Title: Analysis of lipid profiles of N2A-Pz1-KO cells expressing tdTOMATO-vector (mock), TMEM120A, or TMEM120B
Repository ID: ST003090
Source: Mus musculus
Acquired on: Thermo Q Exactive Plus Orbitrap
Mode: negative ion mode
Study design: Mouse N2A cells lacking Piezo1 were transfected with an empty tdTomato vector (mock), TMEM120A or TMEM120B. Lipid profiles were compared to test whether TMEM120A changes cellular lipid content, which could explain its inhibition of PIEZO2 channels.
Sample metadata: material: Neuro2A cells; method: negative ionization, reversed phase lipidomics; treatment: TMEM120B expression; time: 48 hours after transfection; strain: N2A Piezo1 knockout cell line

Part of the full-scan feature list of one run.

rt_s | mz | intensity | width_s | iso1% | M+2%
887 | 818.6289 | 4.5e4 | 5 | - | -
888 | 684.5885 | 2.4e5 | 10 | 62 | -
888 | 631.5075 | 2.1e5 | 10 | - | -
888 | 664.6246 | 1.3e5 | 9 | - | -
888 | 698.5636 | 6.1e4 | 5 | - | -
888 | 875.6965 | 5.5e4 | 7 | - | -
888 | 693.5693 | 2.0e5 | 12 | - | -
888 | 519.5144 | 1.7e5 | 13 | - | -
888 | 698.4725 | 1.5e5 | 13 | - | -
888 | 646.6048 | 1.4e5 | 9 | - | -
888 | 711.4797 | 1.1e5 | 15 | 93 | -
888 | 647.6082 | 9.7e4 | 7 | - | -
888 | 752.6802 | 7.2e4 | 10 | - | -
888 | 767.5857 | 7.1e4 | 11 | - | -
888 | 217.0030 | 6.8e4 | 27 | - | -
888 | 412.2857 | 5.6e4 | 8 | - | -
888 | 863.5684 | 4.8e4 | 8 | - | -
889 | 725.5748 | 2.2e5 | 11 | - | -
889 | 717.5680 | 1.6e5 | 10 | - | -
889 | 285.2711 | 1.4e5 | 137 | - | -
889 | 732.6518 | 1.3e5 | 10 | 63 | -
889 | 726.6625 | 1.2e5 | 12 | - | -
889 | 953.7105 | 1.0e5 | 11 | - | -
889 | 660.5222 | 1.0e5 | 12 | - | -
889 | 647.6180 | 8.3e4 | 11 | - | -
889 | 724.5782 | 6.2e4 | 12 | - | -
889 | 461.0147 | 6.0e4 | 26 | - | -
889 | 741.6257 | 3.4e5 | 12 | - | -
889 | 931.7124 | 1.0e5 | 9 | - | -
889 | 765.6274 | 9.2e4 | 14 | - | -
889 | 700.5635 | 8.4e4 | 10 | - | -
889 | 978.7212 | 8.1e4 | 11 | 72 | -
889 | 932.6806 | 6.5e4 | 6 | - | -
889 | 762.6288 | 5.3e4 | 7 | - | -
889 | 701.5139 | 5.0e4 | 7 | - | -
889 | 327.1805 | 4.5e4 | 8 | - | -
890 | 658.5264 | 2.5e5 | 11 | - | -
890 | 694.5722 | 1.1e5 | 13 | - | -
890 | 486.8977 | 9.0e4 | 360 | - | -
890 | 887.7246 | 8.0e4 | 11 | - | -
